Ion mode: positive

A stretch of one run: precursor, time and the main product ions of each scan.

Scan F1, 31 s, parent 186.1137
82.0650 5
105.0692 9
114.9574 10
124.9607 6
145.9579 6
164.0104 6
170.0189 6
177.0079 7
181.0388 10
186.1133 100

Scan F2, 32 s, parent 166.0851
84.9601 55
102.9713 11
120.0811 100
121.0863 8
125.9841 7
131.0503 6
135.0428 5
143.9974 23
149.0579 6
151.9708 5
166.0856 37

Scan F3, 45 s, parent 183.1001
107.9517 4
109.0992 6
113.9642 3
124.0266 5
141.9548 6
143.9760 3
156.0355 5
159.9722 11
161.0467 4
165.0929 6
174.1184 7
174.9810 5
183.1006 100

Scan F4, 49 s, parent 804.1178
181.0854 9
183.0621 3
183.0988 100
184.1020 15
210.0853 5
353.1468 3
383.1065 3
425.9147 3
440.9980 4
450.5481 4
471.9156 3
472.0215 3
567.9314 4
613.7838 4
615.0910 3
644.0097 14
645.0229 3
671.3621 3
678.3962 4
703.9688 3
710.8722 3
764.2917 5

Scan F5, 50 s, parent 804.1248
129.0485 3
181.0839 18
181.9146 3
183.0979 100
184.1010 17
414.0110 3
425.1784 3
490.4320 3
522.8806 3
531.1236 2
554.1038 3
554.5226 3
597.1375 3
597.9645 3
599.9294 3
602.0175 4
622.0267 3
636.9637 2
640.1679 2
644.0128 8
682.0745 2
705.9959 5

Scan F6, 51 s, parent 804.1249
180.1165 4
181.0829 9
182.0850 2
183.0601 5
183.1002 100
184.1012 13
185.0421 2
271.9745 3
353.1007 2
411.0914 3
429.0215 3
450.0251 3
465.6860 3
478.0824 2
505.0225 3
561.0416 3
572.9182 2
622.0272 4
644.0081 12
645.0076 2
656.9705 3
682.6685 2

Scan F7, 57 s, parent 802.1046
171.0333 3
181.0835 30
182.0893 4
182.8387 2
183.0994 100
184.1067 11
292.0882 3
296.8878 3
402.0197 4
414.0298 3
449.4999 4
481.0632 3
509.7497 3
530.9466 2
592.0042 3
594.8400 2
612.0466 3
643.0110 3
643.9240 3
644.0070 9
645.0219 4
729.1702 4

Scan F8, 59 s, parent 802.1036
177.0053 7
181.0828 100
182.0932 7
183.0723 20
183.1011 69
184.1019 10
202.9722 6
296.9331 8
298.0206 6
383.0953 11
389.9344 9
391.1228 7
439.0752 7
460.8419 9
462.9492 9
473.5278 7
544.9556 8
600.8118 7
622.0169 11
644.0099 32
651.1156 8
705.0855 6

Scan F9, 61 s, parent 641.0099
154.9338 56
157.0104 50
183.0982 74
202.9797 100
214.0372 65
247.9377 62
257.1387 71
280.0099 74
369.9651 59
394.0179 68
399.9121 62
425.9426 68
476.9700 71
483.0205 59
486.0457 68
510.0092 76
517.9301 53
524.1138 59
552.7435 65
602.0278 82
603.1443 65
622.0162 71

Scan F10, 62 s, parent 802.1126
181.0827 100
182.0868 10
183.0726 6
183.1001 20
205.0469 6
209.0799 6
324.2730 6
347.9710 6
383.0881 7
429.9713 6
431.0165 6
455.9937 7
480.3071 7
517.3013 8
530.5819 9
542.9340 7
593.0737 9
644.0130 30
690.0078 6
705.9876 6
724.9996 6
729.9254 6

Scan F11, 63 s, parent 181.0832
83.0835 4
108.9586 4
112.0918 9
113.9747 3
135.1084 3
153.0665 4
158.9763 3
159.9755 5
181.0854 100

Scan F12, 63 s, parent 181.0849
84.9581 5
99.0428 11
112.0773 5
113.0995 6
130.0452 7
131.9651 5
133.9244 5
135.0096 4
138.0703 7
141.9655 9
148.9811 4
153.0535 6
159.0253 11
159.9722 5
165.0962 7
177.9678 4
181.0828 100

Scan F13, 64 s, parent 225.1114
95.0866 8
101.0625 11
128.9870 8
138.9659 8
171.9708 5
182.8942 7
195.0423 9
225.1097 100

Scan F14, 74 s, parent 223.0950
89.0594 4
141.9714 3
149.0150 4
149.0618 5
151.0505 5
156.0524 5
166.0752 5
182.9854 6
198.9561 8
205.0867 3
212.1129 5
223.0960 100

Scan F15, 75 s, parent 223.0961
117.0464 7
125.1316 6
126.9589 9
130.0563 15
192.9525 7
204.0828 11
208.1242 5
223.0928 100

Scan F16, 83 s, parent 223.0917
85.0987 61
149.0248 85
152.9456 82
157.9734 94
165.0526 64
169.0681 100
179.1817 70
189.1317 67

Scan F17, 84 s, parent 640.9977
221.9041 27
236.0309 24
242.9744 31
249.9024 28
254.9277 19
289.9734 24
299.9816 31
310.8542 20
347.1003 19
367.2509 20
368.8164 22
371.1306 28
430.9187 20
460.0506 27
478.9608 19
496.1358 23
518.0104 33
539.8880 20
545.5571 22
582.0402 30
602.0279 44
641.0012 100

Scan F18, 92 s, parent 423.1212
117.0889 8
124.0461 9
139.0356 31
147.0475 8
167.0747 7
185.0055 9
207.0646 16
215.1585 12
217.0072 8
223.0532 7
231.0533 8
254.0544 7
268.8924 11
273.0773 7
291.0872 100
292.0827 18
294.2284 7
310.9081 9
317.0894 9
336.9898 7
365.3685 12
402.0590 7

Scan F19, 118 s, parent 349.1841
99.1290 8
120.0481 5
153.0531 27
154.0625 11
155.0361 9
155.0674 5
158.0156 9
174.1018 5
185.0830 100
187.0846 5
195.9548 6
232.0587 8
246.9964 5
247.9424 12
263.9542 6
268.0685 6
270.1369 5
303.0068 4
305.0825 8
307.0481 7
334.9720 8
349.1848 51

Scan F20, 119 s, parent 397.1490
113.0716 4
119.0845 3
165.0079 2
171.0589 4
183.0685 3
198.0894 3
205.0877 2
206.9331 5
209.0758 5
234.0870 11
235.0611 3
248.9558 3
263.0544 3
278.9414 5
316.0897 4
325.1131 4
337.1472 4
352.1036 4
353.0642 3
395.1316 3
395.1649 2
397.1500 100

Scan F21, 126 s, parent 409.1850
193.0808 8
239.1245 5
241.1221 7
249.0505 10
261.0739 8
263.0799 7
271.0341 7
278.0633 9
290.1157 7
299.0819 6
314.9476 6
316.8051 8
336.0634 8
348.0930 10
354.1946 8
365.1443 14
366.0246 8
392.1936 5
397.0769 5
407.1972 7
409.1851 100

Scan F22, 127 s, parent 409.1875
145.1013 5
197.0383 4
209.0897 5
214.1088 4
215.0376 4
241.1341 4
243.0174 5
271.0323 9
278.1671 5
289.1100 6
315.0815 5
317.0923 4
325.1168 6
335.0544 4
364.0020 4
366.0612 5
372.2214 5
375.0661 4
389.0868 4
391.1905 5
407.1794 8
409.1843 100

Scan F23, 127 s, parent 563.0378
123.0571 8
239.0840 7
253.0705 8
272.0157 7
283.1609 8
293.0149 100
293.0622 11
294.0004 12
294.0282 8
295.0165 6
295.1125 17
299.0552 8
302.9872 6
335.0447 6
363.0017 13
382.7045 8
387.0078 6
396.9457 6
472.1021 9
507.9737 8
546.3160 8
547.2794 7

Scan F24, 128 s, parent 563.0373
98.0593 4
179.0339 4
229.0582 8
271.0328 9
277.1254 5
290.1149 6
292.9762 5
293.0145 100
293.0951 4
294.0210 20
295.0091 10
295.1462 9
307.1197 5
311.0235 16
320.7168 5
349.9729 4
400.4905 4
422.8802 5
446.4772 4
464.9185 5
471.5212 4
499.5226 7

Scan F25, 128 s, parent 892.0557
108.0442 3
156.0103 18
271.0324 58
272.0374 11
289.9437 5
413.9779 4
450.9311 4
455.9799 6
463.0417 3
477.9786 5
518.9774 4
526.1554 6
558.0046 3
593.0746 3
622.0280 100
623.0414 16
623.2043 3
624.0370 4
716.9203 3
787.0111 3
788.0856 3
887.5490 3

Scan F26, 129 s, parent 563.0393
140.0402 4
233.1175 4
257.0044 5
267.0691 5
271.0305 11
283.1529 8
293.0162 100
294.0147 22
295.0016 8
305.0956 4
307.1354 4
311.0215 5
322.1471 4
339.1197 4
363.0015 4
371.1206 6
399.0121 7
417.0251 5
452.4820 4
456.0472 6
481.2529 4
497.0031 5

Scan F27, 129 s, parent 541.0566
153.0579 4
156.0110 52
157.0121 4
158.0090 4
173.0117 5
174.1044 4
177.9731 4
241.1365 4
269.1045 4
270.9603 4
271.0335 100
272.0331 26
277.1716 4
281.1368 7
284.1779 4
325.1523 5
363.0091 9
390.1968 4
393.2613 4
404.0989 4
427.8989 4
449.1491 4

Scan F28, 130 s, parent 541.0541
87.1005 2
108.0435 4
146.0525 2
153.0516 2
156.0114 39
207.0325 3
223.0923 2
267.1899 2
269.1327 11
270.0682 3
270.1445 3
271.0321 100
272.0323 11
273.0309 8
281.1340 3
283.1476 9
360.1578 3
397.0718 3
418.1786 2
427.9438 3
447.0028 3
488.4698 3

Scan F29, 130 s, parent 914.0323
104.1073 10
271.0542 13
291.3544 11
293.0147 100
294.0124 20
295.0120 21
311.0254 11
340.0419 12
403.1301 10
409.1731 15
442.4938 10
474.9211 9
496.0948 10
509.9692 9
515.5686 9
554.9537 9
577.4849 11
595.6796 9
644.0071 42
657.8053 9
777.0325 11
891.4290 12

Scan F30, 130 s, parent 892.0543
116.0327 3
156.0118 13
157.0171 3
175.1469 3
271.0305 49
271.0804 3
272.0355 9
290.9283 5
333.9467 4
393.9817 4
415.9840 6
435.5091 3
477.9920 4
499.5292 3
540.0151 4
558.0170 5
598.4234 2
621.0233 3
622.0267 100
623.0352 14
669.9698 3
763.3089 2

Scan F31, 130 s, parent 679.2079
193.0857 10
239.9999 8
241.0454 8
243.0542 8
245.1552 9
249.0370 8
271.0278 14
275.0458 8
317.1367 12
357.0343 8
375.9311 9
402.1024 11
409.1849 100
410.1864 40
411.1999 18
510.0745 8
552.9859 9
554.9868 8
597.0245 8
660.0760 10
665.2802 9
675.2087 10

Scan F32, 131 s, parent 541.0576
126.0965 4
140.0221 4
147.1130 4
156.0109 42
157.0153 7
175.0728 5
223.1008 4
267.1243 4
267.1577 6
268.1490 7
271.0326 100
272.0407 10
273.0293 12
299.0057 4
345.0957 4
346.9930 4
348.0915 5
405.0459 4
426.1641 4
465.4946 4
539.1169 4
539.1773 9

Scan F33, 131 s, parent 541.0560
108.0451 3
109.0408 3
116.0299 2
156.0111 35
157.0106 5
157.8910 3
163.0662 4
183.0594 3
269.1392 7
271.0317 100
272.0322 14
272.1122 3
273.0304 6
274.0349 3
282.1373 3
297.0941 3
316.9591 3
403.1547 3
406.1861 3
479.9287 3
535.1410 3
539.1593 5

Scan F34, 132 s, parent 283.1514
110.0060 8
128.0562 4
139.0700 5
165.1284 7
187.1156 4
197.0434 3
207.0482 7
209.1181 6
210.0230 5
216.0017 5
225.0659 3
231.1017 5
236.9830 7
245.2397 7
247.1026 4
260.0662 4
264.1594 5
265.1429 16
269.0598 5
281.1390 11
283.1536 100

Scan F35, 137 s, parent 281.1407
119.0468 6
141.1260 6
169.0849 9
194.9958 6
203.1124 6
205.0899 6
212.0148 10
213.0777 8
222.1598 9
223.1168 13
225.1096 6
226.0537 11
226.9499 7
227.0232 7
229.0983 8
234.9985 8
241.1114 5
256.9590 6
265.1957 8
268.0883 20
279.0006 7
281.1378 100

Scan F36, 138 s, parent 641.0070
182.0380 53
210.1584 49
250.0049 49
253.0986 62
281.1339 62
297.0570 73
307.1157 56
323.0652 56
335.9435 62
414.9613 56
431.6574 69
435.2978 60
480.1569 60
537.5838 58
541.9980 58
548.9885 56
554.2634 51
554.7576 56
602.0080 53
602.0443 58
622.0512 100
637.1960 62

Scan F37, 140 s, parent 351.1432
118.0642 5
127.0474 11
175.9626 6
181.0875 6
205.1242 6
229.0934 7
251.0748 6
253.0836 5
268.0673 9
278.8822 8
281.0361 5
295.0844 6
318.9892 8
322.0895 11
333.1063 14
343.1024 7
344.0912 8
349.0772 6
349.1719 15
349.2036 11
351.1390 100

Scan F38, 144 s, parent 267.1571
95.0846 4
115.0593 6
123.0844 6
163.0840 4
165.1661 5
167.0175 3
170.1105 4
182.0875 4
207.0967 9
209.1151 4
213.1284 3
221.1171 3
231.1007 5
243.8918 3
249.1450 7
267.1582 100

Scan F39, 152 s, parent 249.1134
115.0552 4
128.0562 4
131.0837 4
141.0691 4
152.0585 4
159.0788 7
171.0847 6
172.8954 4
173.0650 4
183.0858 4
187.0764 10
188.0822 6
190.0648 4
203.0632 4
205.0886 9
216.0794 5
221.1154 4
226.0395 5
227.0782 4
231.1066 7
239.9837 6
249.1145 100

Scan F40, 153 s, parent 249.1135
81.0704 6
99.0485 5
115.1565 4
131.0798 4
142.0702 4
159.0744 7
161.1008 4
167.0615 8
171.0439 5
171.0828 5
187.0769 6
190.0634 4
196.0865 6
204.0845 6
208.1685 6
211.1015 4
215.0344 5
218.0678 7
231.1385 6
233.0986 6
234.0961 4
249.1131 100

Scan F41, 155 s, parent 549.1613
138.0643 8
156.0797 10
163.0390 7
181.0531 14
249.0371 8
286.0474 7
307.1147 7
309.1334 7
323.1603 8
331.0906 7
334.1389 8
359.1261 7
384.0870 7
429.0889 8
433.1489 7
434.9834 8
468.6686 10
497.0447 11
546.2928 7
547.1665 8
547.5278 10
549.1564 100

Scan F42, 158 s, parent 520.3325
98.9720 21
119.0715 29
133.0875 38
134.0898 23
147.1179 24
175.0929 30
177.1107 52
219.1042 100
247.0882 23
249.0391 25
277.1078 28
288.9354 29
292.1275 21
324.1869 21
336.3763 28
341.0610 26
436.0513 23
452.0476 29
503.3037 60
504.3133 27
505.3017 29
520.3276 91

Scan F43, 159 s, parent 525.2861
123.0432 47
151.0401 81
165.0927 43
181.0429 38
219.0213 55
219.1045 100
229.0631 40
268.0205 48
281.0282 34
291.0340 40
302.9933 48
325.0525 53
356.1595 33
365.9571 36
371.9668 41
373.0505 36
378.9988 34
413.9514 36
443.1408 41
451.2276 45
453.2151 41
463.2148 40

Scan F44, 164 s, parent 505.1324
85.0640 8
129.0735 11
158.9957 9
173.9928 12
176.0942 10
184.9408 7
192.0905 7
201.0977 8
207.0658 8
209.1521 7
241.0523 8
242.9869 10
245.0752 7
265.1336 12
267.1534 13
271.0875 7
329.9760 7
334.0448 8
445.1321 9
475.1329 9
502.1997 8
505.1308 100

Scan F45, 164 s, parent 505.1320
127.0353 11
183.0592 12
192.0429 7
205.0786 11
209.1523 13
246.1371 7
267.1567 42
297.1084 7
315.1399 8
327.1791 7
348.1433 8
348.8243 10
350.1721 10
353.1420 7
363.1092 7
364.1381 9
365.0776 7
385.1205 7
386.0282 8
438.1456 10
457.6674 10
505.1365 100

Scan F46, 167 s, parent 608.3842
133.0908 45
177.1033 36
236.0655 51
245.0208 34
247.9575 39
251.9946 47
267.1559 91
298.1664 38
335.1514 39
337.0002 49
338.0366 54
367.1404 34
368.1657 34
379.0895 45
397.0855 39
466.5643 39
468.1266 38
477.1186 39
554.0848 34
591.3498 99
606.1516 34
608.3893 100

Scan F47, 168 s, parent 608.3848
89.0579 19
133.0869 22
162.0661 18
249.1287 23
267.1587 36
285.0941 24
291.1280 21
307.1561 24
402.0685 28
405.1531 18
415.2788 17
418.8735 18
441.2370 16
483.0432 20
488.1835 19
511.1372 16
538.9828 19
551.6027 19
563.1690 20
591.3548 100
606.2251 22
608.3922 95

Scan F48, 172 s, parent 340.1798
95.0510 8
111.0825 6
113.0711 6
135.0812 9
177.1110 6
191.0360 8
201.0891 6
225.1115 6
227.0704 9
228.0307 6
229.0659 5
229.9594 7
230.2413 7
234.9720 5
241.0789 6
243.0520 6
253.0165 5
291.0931 5
305.1251 5
316.0895 5
338.6700 7
340.1767 100

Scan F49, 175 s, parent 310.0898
97.0279 38
109.0616 33
135.0795 33
137.0955 33
164.0797 34
169.0292 40
173.0901 43
181.0483 50
187.0757 34
193.1199 34
219.0148 58
219.0371 36
219.0849 47
230.9954 45
231.0167 33
235.0255 37
245.0680 43
269.0294 34
293.0730 51
307.0937 38
308.1548 100
310.0881 87

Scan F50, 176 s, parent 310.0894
84.9599 41
85.0270 43
95.0470 34
97.0263 72
144.0962 34
148.0289 27
161.0580 53
167.0748 76
183.0777 28
184.0375 32
198.0563 27
205.0422 42
211.0947 43
224.0075 28
226.0166 30
248.0422 31
248.0623 34
263.0788 41
293.1706 29
295.0813 31
308.1564 86
310.0888 100

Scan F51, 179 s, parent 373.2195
100.9715 7
109.1038 14
120.0665 8
133.0876 9
135.1192 9
151.1143 16
153.1266 17
165.1621 11
175.1478 20
188.1018 21
193.1605 39
194.1255 13
211.1703 100
212.1756 19
247.9425 11
267.9366 8
288.1287 12
339.0023 11
350.0059 8
354.0376 9
371.2031 12
373.2144 8

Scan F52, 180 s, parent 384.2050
80.0543 6
119.0863 7
137.0936 7
181.0877 6
183.0631 7
183.1505 7
185.0020 7
199.1319 6
203.0622 6
207.0786 10
214.0365 11
225.1367 6
233.0733 6
235.0371 6
257.0691 7
268.9617 7
296.8967 6
358.1200 7
359.0636 6
365.1958 11
368.2476 8
384.2060 100

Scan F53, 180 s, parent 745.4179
238.1418 5
246.9804 9
249.1444 5
305.1486 4
335.1099 5
385.1381 7
392.3381 5
412.9756 6
433.1983 6
434.0784 7
466.1790 7
501.2388 6
503.7714 5
602.0277 9
636.1766 5
650.9869 5
655.1457 4
664.0490 7
682.0984 5
705.9769 9
742.3566 5
745.4227 100

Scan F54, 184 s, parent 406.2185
81.0696 9
124.0318 7
149.0528 6
158.0752 9
165.0860 8
188.1002 9
196.0889 10
218.0973 7
229.0911 9
234.9371 12
267.0953 7
279.1470 12
283.0496 6
290.0713 9
301.1076 7
305.9874 10
323.1350 11
338.2095 10
362.6542 8
365.0082 7
395.2356 9
406.2162 100

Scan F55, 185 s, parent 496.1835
86.0909 26
107.0462 73
133.0665 70
151.0298 24
151.0509 43
155.1028 24
192.1123 23
206.1207 23
217.0933 29
221.1253 23
267.0906 46
268.0641 25
297.1511 46
315.1588 65
321.1794 23
357.1135 23
400.6740 23
405.1371 31
415.6725 26
475.1410 26
494.2923 35
496.1877 100

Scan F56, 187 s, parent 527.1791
85.0637 6
140.0473 8
153.0576 7
154.0603 8
181.0497 100
181.0843 6
182.0537 16
185.0832 37
199.0623 21
200.0643 8
217.1064 9
227.0839 7
289.1907 5
296.8552 6
325.0862 11
326.0968 5
343.1053 22
365.1548 5
383.1248 5
425.2243 5
478.0573 9
512.2012 6

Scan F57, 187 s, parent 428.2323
89.0595 8
91.0405 10
143.1169 13
144.0690 13
161.0654 7
166.0900 11
175.0315 9
178.0728 11
190.0972 8
229.0764 8
232.0683 10
233.0478 8
300.2284 9
319.1881 8
324.1479 8
347.9875 11
353.1275 9
383.2206 8
407.1239 8
425.3187 8
425.7240 12
428.2315 100

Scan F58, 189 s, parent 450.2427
89.0569 5
91.0562 5
145.0339 5
188.1058 6
214.0816 5
226.0098 5
233.0691 6
250.1392 6
283.1330 6
309.1223 7
319.0683 8
355.1338 6
359.2085 5
415.0161 5
421.6736 5
439.2542 6
439.7544 8
447.2300 6
447.7399 7
447.8050 5
448.2501 6
450.2454 100

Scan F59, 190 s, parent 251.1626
137.1057 11
139.0078 5
148.8913 8
168.0089 10
169.0607 7
179.0207 8
179.0709 10
181.0563 6
193.0353 7
193.0843 11
200.0448 10
206.0228 10
209.0747 7
213.0804 10
215.1835 8
220.0962 11
235.1086 9
244.9080 9
247.0876 7
249.1333 10
251.1642 100

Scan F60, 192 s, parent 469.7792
74.9331 21
101.0571 22
161.0826 27
166.0890 34
185.1258 27
204.1157 21
210.1036 23
232.1295 26
246.1407 21
251.0804 31
300.9670 21
305.0869 20
319.0857 28
367.2072 25
376.9476 30
378.1283 23
412.7552 21
417.2426 27
445.0498 25
467.2613 100
468.2305 20
468.2602 44

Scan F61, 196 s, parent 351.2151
106.0285 33
125.0000 29
151.0984 33
165.0904 24
187.0709 27
195.1456 24
199.0655 32
219.1079 32
227.0116 24
227.0907 26
233.0675 35
235.0870 46
236.1009 48
237.1183 28
293.1289 36
298.9501 39
301.9470 28
303.0692 25
333.2026 72
339.1168 33
349.1650 68
349.2009 100

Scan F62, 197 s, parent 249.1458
114.9550 7
124.0507 12
147.0756 8
152.0325 11
155.0640 8
179.0184 6
193.0954 7
200.0409 6
213.1025 9
215.0408 10
219.9399 8
225.0356 8
227.8210 7
249.1441 100

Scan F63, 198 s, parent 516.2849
89.0598 15
121.1023 7
135.1128 8
171.1076 7
207.1006 7
211.1505 7
262.9731 7
280.0586 8
297.0643 7
298.2130 7
305.1275 10
307.2211 7
326.2184 7
347.1882 8
351.1965 8
377.1291 7
381.1702 8
453.0288 7
457.0495 10
513.2702 15
513.7834 10
516.2876 100
